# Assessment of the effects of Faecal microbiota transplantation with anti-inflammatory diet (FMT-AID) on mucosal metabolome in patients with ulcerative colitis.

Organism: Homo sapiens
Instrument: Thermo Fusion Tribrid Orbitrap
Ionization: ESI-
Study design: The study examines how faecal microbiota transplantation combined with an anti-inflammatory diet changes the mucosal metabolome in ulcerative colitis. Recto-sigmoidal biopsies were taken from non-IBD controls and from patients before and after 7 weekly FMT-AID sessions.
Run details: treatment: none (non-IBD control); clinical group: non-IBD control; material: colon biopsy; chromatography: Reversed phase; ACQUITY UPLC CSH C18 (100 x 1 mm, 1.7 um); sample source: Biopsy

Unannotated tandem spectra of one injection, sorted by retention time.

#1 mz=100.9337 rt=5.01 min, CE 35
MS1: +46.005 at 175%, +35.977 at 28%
> 58.8886[812]
> 60.0111[797]
> 71.0834[939]
> 88.9744[999]

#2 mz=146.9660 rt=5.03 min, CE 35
> 58.0712[95]
> 61.9878[999]
> 88.0534[75]
> 89.0236[85]
> 102.9313[211]
> 102.9480[186]

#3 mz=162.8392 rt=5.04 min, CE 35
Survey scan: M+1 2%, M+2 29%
> 50.8137[59]
> 53.1548[59]
> 56.5599[55]
> 58.7717[54]
> 59.8554[55]
> 69.9755[60]
> 71.5822[67]
> 75.5623[67]
> 139.2911[63]
> 162.8383[999]

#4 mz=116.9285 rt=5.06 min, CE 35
> 73.0289[31]
> 99.9251[973]
> 116.9278[999]

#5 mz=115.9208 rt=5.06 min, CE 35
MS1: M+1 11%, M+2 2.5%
> 62.0346[29]
> 82.0352[30]
> 83.9301[34]
> 98.0241[57]
> 99.9251[939]
> 115.9200[999]

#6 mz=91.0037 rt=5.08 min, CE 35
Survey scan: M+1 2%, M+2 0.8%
> 50.6837[944]
> 56.6019[958]
> 58.4990[877]
> 68.8681[999]

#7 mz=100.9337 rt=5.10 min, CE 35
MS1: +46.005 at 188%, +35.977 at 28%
> 54.3787[879]
> 56.0378[882]
> 56.7265[919]
> 69.2937[783]
> 72.2460[886]
> 75.3808[999]
> 76.9121[791]
> 78.1940[858]
> 78.8109[816]

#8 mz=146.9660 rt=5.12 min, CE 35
> 61.9878[999]
> 79.9069[45]
> 89.0237[132]
> 100.9252[72]
> 102.9313[109]
> 102.9371[51]
> 102.9479[103]
> 113.9850[42]
> 124.9055[46]

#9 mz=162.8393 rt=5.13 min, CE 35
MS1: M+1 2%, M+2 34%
> 76.6611[65]
> 90.4125[64]
> 90.7660[65]
> 100.4707[63]
> 125.0330[65]
> 137.7461[65]
> 162.8382[999]

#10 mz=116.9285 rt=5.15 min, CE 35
> 73.0289[30]
> 99.9251[925]
> 100.9252[21]
> 116.9278[999]

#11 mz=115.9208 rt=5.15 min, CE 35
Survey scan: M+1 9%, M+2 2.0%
> 54.7868[27]
> 72.4484[24]
> 75.4321[24]
> 83.9302[24]
> 99.9252[939]
> 113.4687[21]
> 115.9200[999]

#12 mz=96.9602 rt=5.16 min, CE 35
> 78.9585[999]
> 79.9568[117]
> 96.9595[355]

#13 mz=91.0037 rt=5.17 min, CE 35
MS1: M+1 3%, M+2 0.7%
> 51.6174[821]
> 56.2820[768]
> 58.8053[835]
> 68.8974[999]
> 72.2140[793]
> 75.9746[809]
> 80.0996[780]

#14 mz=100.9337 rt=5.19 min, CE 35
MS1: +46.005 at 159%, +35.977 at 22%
> 62.5961[911]
> 66.3936[765]
> 90.0436[999]
> 98.9016[723]

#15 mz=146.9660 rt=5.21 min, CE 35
> 61.9878[999]
> 88.8626[40]
> 89.0237[89]
> 102.9311[153]
> 102.9479[125]

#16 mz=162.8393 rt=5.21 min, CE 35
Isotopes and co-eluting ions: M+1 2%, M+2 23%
> 82.9008[104]
> 94.0306[86]
> 119.0496[92]
> 125.8407[75]
> 160.0852[83]
> 162.8382[999]

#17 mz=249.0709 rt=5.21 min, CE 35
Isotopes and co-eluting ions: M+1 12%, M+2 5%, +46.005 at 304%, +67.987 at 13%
> 51.0753[68]
> 92.9194[701]
> 96.9690[80]
> 112.9849[999]
> 126.8448[59]
> 136.9090[594]
> 145.0395[141]
> 145.0524[75]
> 157.0398[114]
> 158.0602[169]
> 159.0554[143]
> 172.0627[60]
> 174.9175[74]
> 180.8982[76]
> 185.0711[340]
> 188.0705[192]
> 215.0814[373]
> 222.1473[52]

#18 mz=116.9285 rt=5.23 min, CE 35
> 73.0289[20]
> 99.9251[974]
> 100.9253[26]
> 116.9278[999]

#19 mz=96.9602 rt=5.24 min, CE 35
> 78.9585[999]
> 79.9567[134]
> 96.9595[347]

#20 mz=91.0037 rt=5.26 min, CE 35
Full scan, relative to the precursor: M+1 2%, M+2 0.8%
> 56.3063[795]
> 61.9452[809]
> 69.5982[849]
> 70.6237[824]
> 73.2536[830]
> 82.0878[999]
> 83.5361[804]
> 83.7077[845]

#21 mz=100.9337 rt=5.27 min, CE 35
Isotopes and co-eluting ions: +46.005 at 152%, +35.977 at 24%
> 54.4361[893]
> 97.9051[999]

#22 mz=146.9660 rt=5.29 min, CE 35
> 61.9878[999]
> 69.0640[37]
> 89.0237[75]
> 102.9313[100]
> 102.9480[135]

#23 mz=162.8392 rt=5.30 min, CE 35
> 60.0041[75]
> 95.9961[88]
> 118.9917[121]
> 162.8383[999]

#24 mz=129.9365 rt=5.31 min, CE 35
> 61.9878[999]
> 85.9717[92]
> 88.0396[257]
> 109.0245[101]

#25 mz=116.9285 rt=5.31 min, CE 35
> 73.0289[25]
> 99.9251[947]
> 100.9253[25]
> 116.9278[999]

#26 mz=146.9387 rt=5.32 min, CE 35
> 61.9878[999]
> 69.9165[41]
> 82.9304[42]
> 82.9461[37]
> 89.0236[48]
> 100.9254[57]
> 100.9328[43]
> 102.9312[124]
> 102.9371[43]
> 102.9480[113]
> 130.9046[42]

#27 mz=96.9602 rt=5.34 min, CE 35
> 78.9584[999]
> 79.9567[118]
> 96.9594[372]

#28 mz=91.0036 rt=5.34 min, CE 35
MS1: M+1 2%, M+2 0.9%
> 53.3080[981]
> 66.0549[999]
> 75.0806[907]
> 88.1832[978]

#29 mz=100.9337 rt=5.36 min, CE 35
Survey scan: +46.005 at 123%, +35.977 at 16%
> 64.9296[999]
> 66.1100[920]
> 77.4950[771]
> 89.4934[912]

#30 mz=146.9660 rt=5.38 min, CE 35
> 61.9878[999]
> 64.9890[42]
> 72.0831[39]
> 89.0235[93]
> 100.9251[44]
> 102.9312[149]
> 102.9479[154]
> 123.9672[43]
> 146.9650[83]

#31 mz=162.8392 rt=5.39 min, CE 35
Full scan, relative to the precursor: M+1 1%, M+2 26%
> 54.9422[107]
> 78.9481[144]
> 117.0547[122]
> 119.0492[127]
> 139.1420[100]
> 147.0459[104]
> 162.8382[999]

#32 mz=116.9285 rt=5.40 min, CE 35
> 99.9251[923]
> 100.9252[24]
> 116.9277[999]

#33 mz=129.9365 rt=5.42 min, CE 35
> 54.4417[86]
> 59.4419[78]
> 61.9878[999]
> 72.8087[80]
> 76.5282[81]
> 78.2101[86]
> 79.7561[104]
> 88.0396[279]
> 106.1413[82]
> 121.8255[89]

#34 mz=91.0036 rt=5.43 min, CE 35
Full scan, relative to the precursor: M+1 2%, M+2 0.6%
> 54.1353[799]
> 56.1648[727]
> 63.4119[837]
> 75.2077[999]

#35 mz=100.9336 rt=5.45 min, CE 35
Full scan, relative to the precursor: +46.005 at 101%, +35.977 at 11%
> 60.0186[896]
> 66.0792[955]
> 78.9986[967]
> 82.8849[899]
> 84.9904[940]
> 90.0077[999]

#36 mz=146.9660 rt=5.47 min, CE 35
> 55.0546[45]
> 61.9878[999]
> 63.9713[42]
> 68.0719[41]
> 71.9948[38]
> 89.0237[140]
> 94.0168[38]
> 100.9325[52]
> 102.9312[132]
> 102.9481[113]
> 146.9650[50]

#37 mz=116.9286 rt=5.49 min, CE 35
> 99.9251[945]
> 116.9278[999]

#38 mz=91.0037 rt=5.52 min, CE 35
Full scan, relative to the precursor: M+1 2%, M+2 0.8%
> 50.3107[737]
> 52.1878[861]
> 55.4832[903]
> 58.3983[720]
> 59.1500[829]
> 59.8307[902]
> 62.9566[860]
> 63.4324[999]
> 67.1793[776]
> 68.5106[833]
> 83.8975[746]

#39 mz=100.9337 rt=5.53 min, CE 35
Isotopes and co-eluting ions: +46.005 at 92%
> 50.5255[794]
> 53.5613[792]
> 61.3947[755]
> 65.0003[753]
> 76.0353[999]
> 91.7971[839]

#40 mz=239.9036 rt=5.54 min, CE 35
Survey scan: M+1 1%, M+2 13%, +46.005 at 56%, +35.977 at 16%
> 64.0670[296]
> 78.9703[354]
> 85.1125[315]
> 96.0668[331]
> 100.1365[315]
> 124.0393[400]
> 124.1351[353]
> 151.9221[999]
> 167.9172[673]
> 195.8766[346]
> 196.8932[355]
